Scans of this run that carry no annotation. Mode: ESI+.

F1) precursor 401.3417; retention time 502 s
401.337: 9999 / 399.351: 2462 / 399.307: 3933 / 344.314: 1573 / 271.120: 1625 / 249.172: 1599 / 219.217: 2182 / 213.172: 2081 / 203.187: 1752 / 188.158: 1700 / 175.116: 1802 / 172.111: 1726 / 166.872: 1573 / 165.947: 1573 / 159.112: 1776 / 129.105: 1523 / 128.089: 1625 / 127.076: 1625 / 111.124: 1700 / 109.067: 1878 / 106.073: 1599 / 102.063: 1802

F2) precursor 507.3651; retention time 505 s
507.363: 9999 / 505.461: 510 / 505.401: 684 / 505.351: 1752 / 504.406: 597 / 465.334: 568 / 465.170: 616 / 413.279: 549 / 401.346: 597 / 387.244: 491 / 281.230: 549 / 279.153: 510 / 267.199: 751 / 261.107: 702 / 217.126: 539 / 213.134: 510 / 199.134: 500 / 195.101: 568 / 177.116: 491 / 137.105: 577 / 117.087: 539 / 83.050: 722

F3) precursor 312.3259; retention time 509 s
312.327: 9999 / 293.276: 521 / 293.215: 482 / 275.271: 463 / 256.149: 472 / 251.131: 521 / 223.209: 600 / 183.144: 541 / 169.045: 610 / 149.075: 561 / 149.058: 541 / 133.100: 610 / 128.106: 630 / 117.958: 571 / 113.130: 512 / 111.116: 463 / 106.079: 600 / 105.047: 532 / 105.031: 541 / 102.092: 610 / 98.101: 463 / 88.078: 532

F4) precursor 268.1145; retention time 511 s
268.115: 7751 / 251.159: 1420 / 244.154: 1361 / 240.086: 1006 / 227.213: 2219 / 225.123: 1746 / 224.202: 1095 / 213.762: 1391 / 209.113: 1449 / 207.074: 1391 / 200.131: 1420 / 187.131: 1065 / 186.114: 9999 / 185.159: 1361 / 178.080: 1243 / 172.098: 3283 / 151.148: 1213 / 123.080: 1183 / 95.084: 1567 / 87.053: 1656 / 87.040: 1686 / 81.075: 2159

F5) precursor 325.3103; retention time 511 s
308.312: 5096 / 285.272: 7909 / 248.908: 4051 / 209.191: 4771 / 197.237: 3985 / 192.174: 3724 / 185.156: 7123 / 171.141: 5357 / 167.139: 5162 / 157.124: 5555 / 153.126: 9999 / 149.046: 4705 / 141.163: 3985 / 139.113: 4901 / 129.089: 6468 / 123.120: 3724 / 121.104: 6275 / 111.082: 7254 / 109.100: 4835 / 99.116: 6534 / 97.062: 4510 / 85.101: 7579

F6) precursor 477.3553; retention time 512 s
477.355: 9999 / 475.414: 656 / 423.302: 735 / 415.379: 679 / 392.257: 668 / 366.310: 690 / 337.110: 803 / 311.817: 735 / 268.013: 644 / 261.116: 905 / 249.191: 792 / 233.074: 644 / 211.157: 713 / 207.134: 611 / 168.095: 1052 / 161.098: 600 / 157.119: 679 / 145.046: 905 / 143.110: 1030 / 125.096: 622 / 122.068: 656 / 119.090: 837

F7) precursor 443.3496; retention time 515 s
443.345: 9999 / 441.369: 4155 / 428.354: 2492 / 427.358: 5512 / 426.346: 2688 / 425.343: 4431 / 423.361: 2160 / 409.349: 2132 / 231.213: 2077 / 217.193: 2409 / 215.182: 3242 / 215.148: 2272 / 213.156: 2383 / 211.136: 2272 / 205.195: 2907 / 199.145: 3020 / 180.121: 2326 / 161.098: 1994 / 153.093: 2298 / 127.073: 1994 / 111.119: 2549 / 109.101: 2715

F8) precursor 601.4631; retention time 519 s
601.463: 9999 / 599.532: 297 / 599.447: 1877 / 598.508: 553 / 425.380: 274 / 413.377: 412 / 411.365: 403 / 366.136: 615 / 365.137: 1297 / 338.107: 266 / 325.201: 279 / 320.709: 279 / 313.207: 531 / 261.111: 629 / 234.143: 274 / 211.124: 274 / 175.106: 363 / 174.159: 314 / 170.116: 266 / 136.085: 266 / 100.058: 274 / 96.091: 310

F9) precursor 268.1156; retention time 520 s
268.114: 9999 / 265.165: 1900 / 249.142: 2904 / 247.229: 1506 / 229.861: 1291 / 228.140: 2367 / 226.153: 1506 / 226.121: 1685 / 223.099: 1613 / 211.110: 1541 / 195.121: 2080 / 186.113: 8102 / 178.157: 2151 / 172.097: 3441 / 171.900: 1291 / 150.050: 2796 / 119.959: 1936 / 118.137: 3046 / 102.061: 1506 / 101.058: 2151 / 87.044: 2115 / 81.972: 2653

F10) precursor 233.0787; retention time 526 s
233.079: 9999 / 210.966: 993 / 205.139: 1666 / 188.117: 1525 / 188.090: 1631 / 179.098: 1205 / 176.101: 1880 / 175.090: 1950 / 173.107: 4218 / 172.094: 8900 / 171.093: 2021 / 161.066: 1666 / 146.109: 1418 / 145.907: 780 / 139.089: 603 / 130.871: 2234 / 130.088: 3440 / 87.040: 1986

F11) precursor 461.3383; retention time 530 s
461.340: 9999 / 459.344: 1156 / 444.328: 1016 / 443.331: 1454 / 413.383: 963 / 399.352: 1103 / 396.350: 981 / 345.902: 1033 / 281.063: 1086 / 261.109: 963 / 253.141: 1120 / 252.146: 928 / 227.147: 998 / 217.100: 911 / 199.112: 981 / 178.181: 1226 / 163.146: 1120 / 157.123: 1051 / 147.093: 1313 / 145.101: 1208 / 145.043: 1191 / 129.049: 911

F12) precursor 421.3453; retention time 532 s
421.345: 9999 / 299.282: 2313 / 282.141: 2099 / 280.990: 2348 / 271.231: 1993 / 217.160: 7294 / 191.142: 1957 / 188.152: 1993 / 175.147: 2029 / 173.135: 3737 / 171.136: 2988 / 165.041: 2099 / 159.122: 2917 / 149.024: 6332 / 142.128: 2527 / 137.096: 2029 / 128.152: 3630 / 127.151: 2846 / 120.122: 2419 / 109.103: 2064 / 95.085: 4162 / 85.102: 2313

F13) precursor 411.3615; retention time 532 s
409.419: 8910 / 409.221: 7182 / 394.382: 6088 / 377.278: 6088 / 376.325: 8090 / 301.221: 6088 / 207.143: 7817 / 189.133: 6274 / 187.145: 7543 / 187.109: 5546 / 181.112: 9091 / 173.133: 8183 / 165.164: 5820 / 161.103: 6816 / 159.136: 6181 / 149.126: 8637 / 134.105: 7270 / 133.110: 5908 / 125.113: 5634 / 123.118: 9999 / 109.063: 6816 / 96.089: 6181

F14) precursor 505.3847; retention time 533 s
505.386: 9999 / 489.400: 1009 / 463.356: 994 / 462.339: 870 / 461.263: 776 / 375.307: 1196 / 337.104: 823 / 326.808: 776 / 288.157: 1056 / 270.126: 947 / 268.113: 1009 / 261.113: 761 / 260.200: 1118 / 249.146: 3493 / 235.121: 1056 / 157.118: 1118 / 151.094: 885 / 150.062: 1009 / 135.103: 901 / 123.080: 1273 / 112.961: 776 / 91.053: 807

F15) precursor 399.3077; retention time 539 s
399.308: 9999 / 397.718: 881 / 397.382: 996 / 397.345: 939 / 379.905: 1169 / 368.318: 900 / 359.169: 958 / 352.333: 862 / 351.389: 785 / 351.318: 651 / 338.338: 920 / 329.181: 747 / 311.298: 862 / 298.124: 709 / 262.118: 1111 / 261.131: 1245 / 261.102: 690 / 255.116: 977 / 167.042: 766 / 151.079: 900 / 113.130: 1016 / 103.094: 594

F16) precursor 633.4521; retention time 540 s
633.448: 4824 / 631.452: 4157 / 630.474: 1830 / 630.409: 1413 / 583.467: 1662 / 546.909: 1559 / 524.587: 1559 / 477.390: 1621 / 429.336: 1559 / 425.378: 2016 / 395.367: 3618 / 291.131: 2370 / 243.176: 1413 / 233.174: 1600 / 229.145: 1871 / 215.183: 1393 / 211.095: 9999 / 173.153: 1496 / 133.091: 1393 / 123.115: 1372 / 115.111: 2350 / 89.062: 1600

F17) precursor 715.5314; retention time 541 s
715.529: 9999 / 713.502: 1365 / 713.378: 853 / 713.011: 828 / 712.475: 865 / 704.510: 779 / 681.451: 792 / 577.438: 938 / 535.420: 718 / 487.331: 1035 / 441.299: 865 / 427.394: 718 / 348.299: 755 / 321.140: 755 / 301.135: 718 / 294.268: 816 / 255.055: 1145 / 254.100: 718 / 224.110: 926 / 115.112: 706 / 101.069: 706 / 81.028: 731

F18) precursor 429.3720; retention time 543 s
429.368: 9999 / 427.356: 2302 / 427.163: 1124 / 413.371: 1621 / 412.365: 2375 / 411.363: 2357 / 394.342: 1473 / 384.365: 1086 / 365.123: 1712 / 317.283: 1234 / 315.305: 1086 / 297.252: 1105 / 226.946: 1178 / 191.073: 1380 / 187.147: 1271 / 180.115: 1418 / 177.129: 1197 / 149.135: 1326 / 133.103: 1234 / 129.071: 1068 / 124.039: 1068 / 123.120: 1252

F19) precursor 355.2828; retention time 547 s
355.281: 9999 / 353.353: 1836 / 353.258: 901 / 353.225: 789 / 353.075: 564 / 338.341: 724 / 311.171: 724 / 298.196: 660 / 281.227: 1079 / 276.724: 901 / 273.140: 692 / 271.110: 676 / 259.075: 709 / 254.098: 660 / 212.108: 692 / 211.000: 564 / 201.022: 547 / 177.163: 821 / 158.077: 1047 / 145.118: 789 / 120.982: 805 / 115.075: 805

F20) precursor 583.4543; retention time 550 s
583.455: 9999 / 581.804: 436 / 581.455: 774 / 581.414: 460 / 530.931: 412 / 482.319: 387 / 443.344: 418 / 411.360: 1180 / 403.228: 430 / 397.346: 944 / 365.134: 533 / 361.305: 478 / 275.205: 424 / 268.156: 375 / 267.158: 799 / 246.234: 369 / 227.205: 484 / 221.144: 381 / 186.115: 375 / 158.968: 412 / 124.084: 393 / 117.091: 672

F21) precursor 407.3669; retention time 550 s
407.366: 9999 / 393.352: 4362 / 376.304: 4909 / 367.354: 4909 / 366.141: 5092 / 360.319: 6454 / 348.184: 5180 / 333.198: 5361 / 261.110: 4455 / 257.057: 4726 / 221.174: 5273 / 212.094: 5000 / 203.179: 6362 / 177.169: 5727 / 175.975: 4362 / 173.122: 4909 / 153.056: 4726 / 152.142: 4726 / 149.123: 4819 / 147.113: 4726 / 121.100: 5361 / 119.083: 4726

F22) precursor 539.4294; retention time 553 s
539.427: 9999 / 537.465: 525 / 536.456: 586 / 529.370: 950 / 522.440: 515 / 499.347: 535 / 479.729: 525 / 406.316: 555 / 405.131: 586 / 389.254: 576 / 374.126: 495 / 337.104: 505 / 300.977: 545 / 299.310: 657 / 293.215: 485 / 262.115: 505 / 261.117: 788 / 249.194: 616 / 218.051: 535 / 161.096: 616 / 159.960: 616 / 144.109: 677

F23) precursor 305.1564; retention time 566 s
305.156: 9999 / 303.209: 668 / 303.177: 580 / 303.151: 1739 / 289.133: 685 / 277.922: 756 / 266.133: 562 / 249.146: 492 / 213.088: 914 / 200.794: 1055 / 200.109: 861 / 186.110: 580 / 162.031: 897 / 153.107: 457 / 136.078: 1195 / 124.086: 1037 / 116.086: 721 / 113.060: 967 / 107.965: 580 / 107.085: 861 / 107.066: 685 / 101.061: 1019

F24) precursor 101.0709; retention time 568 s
101.070: 9999 / 83.946: 1893

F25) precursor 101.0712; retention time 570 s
101.071: 9999 / 82.936: 591

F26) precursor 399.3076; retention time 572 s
399.308: 9999 / 397.298: 932 / 379.308: 968 / 337.103: 842 / 329.226: 771 / 329.058: 950 / 267.102: 842 / 261.118: 950 / 257.264: 716 / 257.178: 825 / 254.098: 878 / 217.077: 878 / 190.906: 932 / 176.049: 825 / 174.073: 1093 / 172.129: 1398 / 167.045: 1022 / 165.164: 896 / 165.090: 1362 / 155.119: 1039 / 117.979: 1075 / 90.988: 806

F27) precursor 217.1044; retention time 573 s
217.105: 9999 / 201.104: 1025 / 200.084: 1568 / 198.149: 900 / 190.129: 1485 / 177.044: 1004 / 176.122: 795 / 175.063: 1297 / 174.112: 1004 / 172.094: 1694 / 158.079: 2783 / 150.079: 586 / 150.062: 879 / 148.983: 439 / 148.866: 795 / 123.962: 1025 / 111.086: 1150 / 101.059: 1276 / 90.980: 1380 / 82.943: 1673 / 80.948: 1109

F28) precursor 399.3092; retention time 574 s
399.308: 9999 / 397.327: 673 / 397.289: 2602 / 397.226: 1069 / 397.178: 862 / 359.315: 862 / 352.795: 828 / 345.163: 828 / 303.825: 862 / 285.094: 1017 / 284.807: 1551 / 261.110: 983 / 218.917: 638 / 191.896: 810 / 190.898: 879 / 189.171: 1155 / 180.204: 914 / 176.989: 655 / 156.946: 1069 / 146.101: 965 / 113.096: 983 / 87.092: 810

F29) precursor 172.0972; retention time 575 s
160.838: 490 / 114.090: 4707 / 94.061: 7743 / 89.055: 5000 / 87.043: 9999

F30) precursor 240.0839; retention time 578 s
240.084: 6596 / 223.135: 1765 / 213.146: 1975 / 213.126: 1765 / 210.086: 1806 / 198.227: 2436 / 197.075: 2059 / 194.084: 2353 / 179.167: 3025 / 173.127: 1891 / 173.099: 2142 / 172.097: 9999 / 164.079: 1344 / 163.073: 6723 / 159.078: 2142 / 158.085: 2983 / 147.108: 2269 / 123.078: 1638 / 108.085: 1932 / 105.032: 2311 / 88.046: 2983 / 87.045: 2016

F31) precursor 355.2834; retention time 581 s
355.285: 9999 / 353.278: 687 / 353.199: 756 / 338.345: 997 / 313.177: 842 / 289.127: 790 / 287.099: 980 / 287.052: 756 / 283.171: 756 / 227.073: 945 / 223.242: 893 / 212.024: 1048 / 200.177: 1100 / 186.064: 807 / 176.836: 928 / 172.098: 1117 / 158.961: 756 / 151.106: 773 / 143.113: 997 / 90.977: 790 / 86.100: 911 / 80.948: 807

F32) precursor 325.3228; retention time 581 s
325.321: 9999 / 280.974: 1570 / 269.117: 1659 / 267.155: 1793 / 256.124: 2018 / 244.157: 1883 / 240.117: 1883 / 229.106: 1570 / 215.215: 3318 / 191.178: 2871 / 191.060: 1883 / 190.898: 1525 / 187.126: 2646 / 185.162: 2197 / 184.943: 1704 / 184.222: 2063 / 175.098: 2422 / 173.117: 2287 / 162.992: 2646 / 158.966: 2376 / 90.975: 2780 / 87.094: 2331

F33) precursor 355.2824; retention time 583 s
355.280: 9999 / 353.352: 1872 / 353.279: 708 / 353.255: 1047 / 353.087: 944 / 338.338: 634 / 309.301: 767 / 278.861: 752 / 272.146: 649 / 252.250: 767 / 243.154: 752 / 231.162: 767 / 198.132: 634 / 181.161: 752 / 172.101: 708 / 161.161: 752 / 161.111: 885 / 159.965: 782 / 158.965: 1003 / 140.151: 767 / 123.089: 723 / 90.975: 649

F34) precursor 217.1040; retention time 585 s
217.108: 9999 / 179.101: 954 / 175.098: 1090 / 174.092: 1035 / 173.104: 1144 / 159.109: 1634 / 158.072: 735 / 157.072: 1444 / 151.936: 136 / 148.978: 1608 / 128.071: 2043 / 126.154: 490 / 93.044: 709 / 90.973: 1090 / 82.942: 327 / 80.964: 1689 / 80.948: 1035

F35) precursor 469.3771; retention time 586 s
469.382: 9999 / 431.382: 871 / 403.184: 1069 / 400.240: 1089 / 376.325: 1010 / 300.742: 851 / 299.134: 1228 / 287.178: 3386 / 284.823: 1208 / 265.185: 871 / 262.118: 851 / 261.109: 1900 / 251.926: 891 / 246.159: 1286 / 235.911: 1346 / 231.163: 911 / 219.173: 1286 / 185.113: 911 / 180.089: 1286 / 125.084: 1267 / 104.968: 911 / 82.942: 990

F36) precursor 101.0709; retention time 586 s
101.070: 9999 / 90.926: 204

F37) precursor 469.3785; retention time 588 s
469.379: 9999 / 467.537: 1781 / 467.375: 2081 / 467.296: 1653 / 466.501: 1223 / 452.353: 1159 / 390.240: 1008 / 300.078: 1288 / 285.048: 1159 / 283.955: 1008 / 261.109: 987 / 233.072: 1116 / 220.155: 1180 / 198.998: 1202 / 181.997: 1288 / 172.099: 944 / 129.110: 1052 / 127.087: 1266 / 117.087: 944 / 106.067: 1094 / 104.970: 965 / 89.057: 1137

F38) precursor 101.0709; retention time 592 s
101.070: 9999 / 100.947: 700 / 100.052: 1028

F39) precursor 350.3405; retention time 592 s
350.341: 9999 / 333.342: 1292 / 321.315: 1659 / 305.164: 1512 / 304.270: 1268 / 293.163: 1244 / 267.228: 1537 / 226.956: 1268 / 216.956: 1342 / 216.915: 1537 / 214.975: 1488 / 211.113: 1342 / 196.172: 1342 / 177.058: 1634 / 154.098: 1244 / 152.176: 1902 / 151.099: 1244 / 135.120: 1463 / 126.138: 1439 / 111.052: 1244 / 97.099: 1976 / 95.086: 2341

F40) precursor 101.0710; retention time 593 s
101.213: 467 / 101.109: 2289 / 101.072: 9999 / 100.281: 956 / 100.098: 1466

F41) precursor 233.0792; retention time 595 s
233.078: 9999 / 231.154: 3144 / 225.183: 2680 / 216.117: 2937 / 208.915: 3144 / 192.078: 2834 / 191.129: 2062 / 188.084: 1907 / 187.104: 1289 / 175.145: 1237 / 174.098: 3093 / 173.102: 2217 / 173.039: 876 / 172.200: 825 / 172.098: 4331 / 163.098: 2578 / 161.091: 2423 / 134.091: 2062 / 130.083: 2937 / 127.091: 2783 / 97.086: 1700 / 87.040: 1340

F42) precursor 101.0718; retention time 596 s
101.071: 9999 / 95.024: 788 / 84.101: 113

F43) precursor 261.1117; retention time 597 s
261.111: 9999 / 259.156: 562 / 258.098: 74 / 246.168: 518 / 245.134: 606 / 234.933: 384 / 221.168: 325 / 220.146: 828 / 220.093: 651 / 218.136: 473 / 216.131: 666 / 204.158: 592 / 203.125: 473 / 202.095: 473 / 200.141: 621 / 192.117: 459 / 188.101: 695 / 183.114: 651 / 177.108: 177 / 130.061: 532 / 90.977: 503

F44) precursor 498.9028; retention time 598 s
497.377: 3144 / 491.863: 2829 / 429.049: 2766 / 369.258: 3396 / 365.142: 3899 / 365.110: 2641 / 362.934: 2766 / 343.821: 3208 / 337.107: 6791 / 323.307: 2829 / 320.859: 3271 / 293.924: 3523 / 267.158: 4653 / 267.132: 3081 / 262.117: 3271 / 261.110: 2893 / 256.115: 2829 / 226.950: 9999 / 171.106: 2641 / 158.964: 3647 / 135.115: 2766 / 106.951: 2829

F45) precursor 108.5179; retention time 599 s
103.009: 1714 / 100.025: 1400 / 98.885: 314 / 98.088: 829 / 98.012: 9999 / 89.009: 1171 / 88.002: 1800 / 87.002: 3486 / 86.944: 857

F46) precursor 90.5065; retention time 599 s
89.000: 6078 / 88.023: 8705 / 88.005: 8769 / 87.005: 3986 / 82.016: 1096 / 80.874: 2358 / 79.018: 9999 / 78.998: 4716 / 78.000: 3388 / 77.016: 1661

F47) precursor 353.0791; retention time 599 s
353.083: 9999 / 351.342: 4351 / 351.218: 7589 / 341.230: 5000 / 334.942: 5184 / 331.860: 5000 / 331.075: 5184 / 321.258: 5741 / 309.898: 4536 / 304.912: 4443 / 267.889: 4721 / 250.933: 4167 / 249.910: 5645 / 247.243: 4258 / 243.872: 4815 / 231.816: 4721 / 190.890: 4815 / 170.150: 4167 / 158.926: 5275 / 144.986: 5923 / 141.960: 6111 / 96.972: 4443

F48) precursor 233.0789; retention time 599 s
233.080: 9999 / 227.967: 1452 / 216.082: 1424 / 209.065: 2932 / 204.988: 1863 / 200.065: 1315 / 196.019: 1315 / 191.022: 1260 / 190.105: 1369 / 181.003: 1452 / 178.896: 1233 / 174.898: 1479 / 174.100: 1369 / 172.096: 1671 / 156.997: 1424 / 155.974: 1644 / 123.969: 1561 / 113.961: 1315 / 111.040: 1343 / 105.960: 1260 / 105.030: 1534 / 95.086: 1398

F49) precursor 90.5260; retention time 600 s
89.002: 1306 / 88.023: 9999 / 88.004: 4231 / 87.004: 5117 / 83.995: 749 / 79.995: 859 / 79.019: 8534 / 78.997: 568 / 77.998: 641

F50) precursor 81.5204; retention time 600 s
80.018: 523 / 79.017: 9999 / 78.995: 392

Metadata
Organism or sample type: Homo sapiens
MS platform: maXis (Bruker Daltonics maXis series)
Preparation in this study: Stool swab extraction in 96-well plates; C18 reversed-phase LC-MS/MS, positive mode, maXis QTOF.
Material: human stool
Dataset: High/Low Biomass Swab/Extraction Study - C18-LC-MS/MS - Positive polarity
